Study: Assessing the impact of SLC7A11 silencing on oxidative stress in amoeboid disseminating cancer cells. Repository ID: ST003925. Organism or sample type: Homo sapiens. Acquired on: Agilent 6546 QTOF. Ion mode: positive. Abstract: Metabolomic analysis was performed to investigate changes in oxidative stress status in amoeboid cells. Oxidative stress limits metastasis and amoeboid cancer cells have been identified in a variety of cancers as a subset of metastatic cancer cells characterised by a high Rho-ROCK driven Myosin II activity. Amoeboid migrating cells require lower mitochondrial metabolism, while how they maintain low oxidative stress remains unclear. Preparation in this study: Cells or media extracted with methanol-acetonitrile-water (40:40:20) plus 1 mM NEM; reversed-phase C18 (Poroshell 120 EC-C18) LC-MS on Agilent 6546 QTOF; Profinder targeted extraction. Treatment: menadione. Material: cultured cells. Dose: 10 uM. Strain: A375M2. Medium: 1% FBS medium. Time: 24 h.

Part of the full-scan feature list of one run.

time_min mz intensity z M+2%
4.67 502.925 9.4e3 - -
4.68 436.976 1.2e4 - -
4.70 414.995 2.6e4 1 -
4.80 127.062 1.1e4 - -
4.88 590.958 6.1e3 - -
4.90 196.916 9.3e3 - -
4.90 396.884 5.7e3 - -
4.92 214.926 1.3e4 - -
4.92 246.933 9.5e3 - -
4.93 484.273 1.5e4 1 -
4.93 340.268 1.4e4 1 -
4.93 152.056 9.9e3 - -
4.93 348.068 6.8e3 - -
4.93 271.125 5.5e3 - -
4.95 361.180 6.9e3 - -
4.97 453.316 3.3e4 1 -
4.97 342.895 1.0e4 - -
4.97 326.929 9.3e3 - -
4.98 304.948 1.2e4 - -
4.98 322.075 9.0e3 - -
4.98 535.985 7.2e3 - -
4.98 128.985 7.0e3 - -
5.00 237.083 1.2e4 1 -
5.00 288.970 7.4e3 - -
5.00 535.984 6.7e3 - -
5.02 376.892 9.5e3 - -
5.03 198.036 1.8e4 - -
5.03 389.963 8.7e3 - -
5.03 235.117 7.1e3 - -
5.05 212.052 2.3e4 1 -
5.05 281.122 1.2e4 - -
5.05 242.915 1.1e4 - -
5.07 215.101 1.1e4 1 -
5.07 327.078 9.9e3 - -
5.07 345.060 6.7e3 - -
5.08 143.117 7.1e3 - -
5.12 144.101 7.7e3 - -
5.14 456.824 5.9e3 - -
5.15 145.048 6.8e3 - -
5.17 102.925 2.2e4 - -
5.17 157.096 1.9e4 - -
5.17 396.895 8.2e3 - -
5.17 101.070 7.0e3 - -
5.19 275.059 1.2e4 1 -
5.19 255.132 8.8e3 - -
5.20 186.094 3.1e4 - -
5.20 171.120 5.8e3 - -
5.22 167.080 9.5e3 - -
5.22 226.153 7.2e3 - -
5.22 102.942 6.0e3 - -
5.22 396.883 5.6e3 - -
5.24 133.031 1.7e4 1 11
5.24 150.057 1.6e4 - -
5.24 428.034 1.3e4 1 -
5.24 465.981 9.4e3 - -
5.24 686.093 6.3e3 1 -
5.24 450.015 5.7e3 - -
5.25 129.101 2.5e4 1 -
5.25 104.052 1.2e4 - -
5.25 254.081 1.1e4 - -
5.25 253.088 1.1e4 1 -
5.25 414.839 6.3e3 - -
5.27 664.112 2.2e4 1 -
5.27 218.909 5.5e3 - -
5.29 445.005 1.3e4 - -
5.29 121.050 9.1e3 - -
5.29 542.064 6.8e3 - -
5.29 564.046 5.7e3 - -
5.30 123.054 3.5e4 1 -
5.34 466.985 7.1e3 - -
5.35 213.085 1.5e4 1 -
5.35 231.107 5.6e3 - -
5.37 352.897 7.3e3 - -
5.37 396.891 7.2e3 - -
5.37 158.968 6.7e3 - -
5.37 410.816 5.7e3 - -
5.40 140.949 1.1e4 - -
5.44 212.879 6.7e3 - -
5.45 434.843 1.2e4 - -
5.47 428.827 2.3e4 - -
5.47 362.983 6.9e3 - -
5.50 330.927 2.2e4 - -
5.50 196.916 1.1e4 - -
5.52 352.907 9.6e3 - -
5.54 368.874 1.2e4 - -
5.54 252.864 5.7e3 - -
5.55 271.211 2.9e4 1 -
5.55 154.964 1.2e4 - -
5.57 110.975 1.5e4 - -
5.57 314.949 5.7e3 - -
5.59 198.961 7.1e3 - -
5.62 280.089 1.1e4 1 -
5.62 230.889 9.1e3 - -
5.64 374.902 1.3e4 - -
5.64 396.895 7.2e3 - -
5.65 678.887 5.9e3 - -
5.67 486.958 1.3e4 - -
5.67 290.018 8.5e3 1 -
5.67 640.940 6.8e3 1 -
5.69 273.038 2.3e4 1 29
